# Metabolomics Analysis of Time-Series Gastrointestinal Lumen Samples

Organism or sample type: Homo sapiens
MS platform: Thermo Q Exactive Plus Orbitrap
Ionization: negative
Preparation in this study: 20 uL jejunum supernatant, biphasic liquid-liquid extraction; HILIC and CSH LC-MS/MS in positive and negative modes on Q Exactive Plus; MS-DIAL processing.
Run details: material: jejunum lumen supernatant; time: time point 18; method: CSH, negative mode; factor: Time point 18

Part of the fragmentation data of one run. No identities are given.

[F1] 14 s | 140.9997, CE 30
108.136 , 84
116.980 , 100

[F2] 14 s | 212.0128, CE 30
92.049 , 32
134.026 , 5
136.042 , 22
141.000 , 32
146.096 , 50
148.111 , 100
156.011 , 24
198.814 , 5

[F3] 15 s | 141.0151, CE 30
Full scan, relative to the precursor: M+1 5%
74.800 , 100
90.371 , 95

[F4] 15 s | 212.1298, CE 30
92.049 , 33
134.026 , 5
136.042 , 24
141.000 , 35
146.096 , 47
148.111 , 100
156.011 , 23

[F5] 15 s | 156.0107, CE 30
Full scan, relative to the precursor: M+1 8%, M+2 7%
78.972 , 2
79.980 , 3
92.049 , 47
156.011 , 100

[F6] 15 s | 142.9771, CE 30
127.942 , 30
142.977 , 100

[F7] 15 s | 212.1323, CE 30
92.049 , 30
134.026 , 6
136.042 , 19
141.000 , 29
146.096 , 46
148.111 , 100
156.010 , 21

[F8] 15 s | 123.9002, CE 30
79.088 , 2
117.850 , 2
123.900 , 100

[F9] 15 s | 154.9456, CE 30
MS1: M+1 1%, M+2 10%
72.991 , 2
154.946 , 100

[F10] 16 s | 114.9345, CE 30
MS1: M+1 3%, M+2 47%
114.934 , 100
115.029 , 1
115.075 , 1

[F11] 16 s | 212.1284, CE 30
92.049 , 30
134.026 , 5
136.042 , 25
141.000 , 35
146.096 , 52
148.111 , 100
156.011 , 24

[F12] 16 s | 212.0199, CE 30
92.049 , 33
134.026 , 6
136.042 , 24
141.000 , 39
146.096 , 54
148.111 , 100
156.011 , 25

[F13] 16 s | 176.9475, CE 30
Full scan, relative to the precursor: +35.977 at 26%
94.979 , 8
156.941 , 100
158.937 , 10
176.947 , 17

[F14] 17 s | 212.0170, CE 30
92.049 , 33
134.026 , 5
136.042 , 23
141.000 , 32
146.096 , 45
148.111 , 100
156.011 , 21

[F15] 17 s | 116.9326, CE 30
72.534 , 1
99.924 , 16
116.933 , 100

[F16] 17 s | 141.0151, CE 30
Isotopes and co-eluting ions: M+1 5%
77.159 , 76
86.360 , 98
88.789 , 75
91.542 , 78
92.642 , 89
100.525 , 74
141.019 , 100

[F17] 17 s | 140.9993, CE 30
70.602 , 92
99.444 , 94
100.797 , 82
101.798 , 80
105.903 , 88
120.423 , 100

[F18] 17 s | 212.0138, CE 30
92.049 , 33
134.026 , 7
136.042 , 23
141.000 , 36
146.096 , 50
148.111 , 100
156.011 , 22

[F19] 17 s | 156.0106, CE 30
92.049 , 47
156.011 , 100

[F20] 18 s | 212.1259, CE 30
92.049 , 32
136.042 , 27
141.000 , 34
146.096 , 52
148.111 , 100
156.011 , 19
212.122 , 11

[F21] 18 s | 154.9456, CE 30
72.991 , 2
154.946 , 100

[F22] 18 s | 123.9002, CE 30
74.974 , 1
75.921 , 2
110.932 , 1
123.900 , 100

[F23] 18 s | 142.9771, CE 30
95.866 , 17
109.998 , 19
142.978 , 100

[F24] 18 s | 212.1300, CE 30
92.049 , 30
134.026 , 5
136.042 , 23
141.000 , 36
146.096 , 49
148.111 , 100
156.011 , 22

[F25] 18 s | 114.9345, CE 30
114.908 , 1
114.934 , 100

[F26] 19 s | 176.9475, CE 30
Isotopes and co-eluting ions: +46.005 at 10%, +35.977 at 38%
94.979 , 10
156.941 , 100
158.937 , 9
176.947 , 17

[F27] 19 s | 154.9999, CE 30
72.991 , 100
79.031 , 87
109.970 , 85

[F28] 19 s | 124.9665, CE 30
82.152 , 16
92.973 , 14
117.857 , 14
124.967 , 100

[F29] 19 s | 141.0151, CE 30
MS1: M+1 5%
79.878 , 78
96.786 , 86
96.902 , 77
101.142 , 71
106.566 , 100
108.202 , 84

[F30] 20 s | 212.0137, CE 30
92.049 , 34
134.026 , 5
136.042 , 25
141.000 , 31
146.096 , 50
148.111 , 100
156.011 , 21
212.014 , 7

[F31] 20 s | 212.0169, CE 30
92.049 , 30
134.026 , 6
136.042 , 21
141.000 , 31
146.096 , 51
148.111 , 100
156.011 , 22

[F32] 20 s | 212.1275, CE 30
92.049 , 31
136.042 , 23
141.000 , 34
146.096 , 51
148.111 , 100
156.010 , 19

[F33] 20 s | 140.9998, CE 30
103.919 , 100
127.261 , 85

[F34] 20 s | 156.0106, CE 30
79.979 , 2
92.049 , 49
156.011 , 100

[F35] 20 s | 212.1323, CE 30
92.049 , 29
134.026 , 6
136.042 , 21
141.000 , 34
146.096 , 48
148.111 , 100
156.010 , 21

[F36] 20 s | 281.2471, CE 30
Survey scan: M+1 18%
281.247 , 100
281.276 , 2

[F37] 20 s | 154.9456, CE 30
72.991 , 1
96.958 , 1
136.936 , 1
154.946 , 100

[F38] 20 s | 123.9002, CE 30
78.426 , 2
82.365 , 2
123.900 , 100

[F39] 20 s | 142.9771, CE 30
79.955 , 51
104.082 , 12
142.978 , 100

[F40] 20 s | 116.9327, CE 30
74.339 , 1
89.838 , 1
98.220 , 1
99.924 , 12
111.379 , 1
116.934 , 100

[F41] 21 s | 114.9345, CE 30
114.911 , 1
114.934 , 100

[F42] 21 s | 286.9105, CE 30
214.912 , 3
232.923 , 100

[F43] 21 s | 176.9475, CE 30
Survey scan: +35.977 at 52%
156.941 , 100
158.937 , 9
176.948 , 22

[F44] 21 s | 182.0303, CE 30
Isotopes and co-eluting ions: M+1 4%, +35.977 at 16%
96.019 , 73
111.029 , 10
112.014 , 8
136.047 , 3
138.054 , 11
139.024 , 100
164.042 , 4
182.029 , 16

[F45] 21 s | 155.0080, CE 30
111.018 , 100

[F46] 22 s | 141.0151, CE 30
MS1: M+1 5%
96.958 , 100
98.954 , 54
100.663 , 51

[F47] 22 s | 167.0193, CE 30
96.019 , 6
123.044 , 2
124.013 , 38
132.866 , 22
142.024 , 3
167.019 , 100

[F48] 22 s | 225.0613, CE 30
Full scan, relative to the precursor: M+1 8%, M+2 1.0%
72.044 , 7
96.958 , 3
127.049 , 37
140.045 , 15
154.060 , 32
197.066 , 100
225.061 , 17

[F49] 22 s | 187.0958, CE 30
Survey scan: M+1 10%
79.956 , 11
97.064 , 6
107.048 , 44
125.095 , 100
187.096 , 55

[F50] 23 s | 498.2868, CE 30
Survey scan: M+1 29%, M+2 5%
498.068 , 1
498.111 , 1
498.287 , 100
498.424 , 1
498.459 , 1

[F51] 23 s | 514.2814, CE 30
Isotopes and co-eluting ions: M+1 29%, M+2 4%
128.566 , 1
514.281 , 100
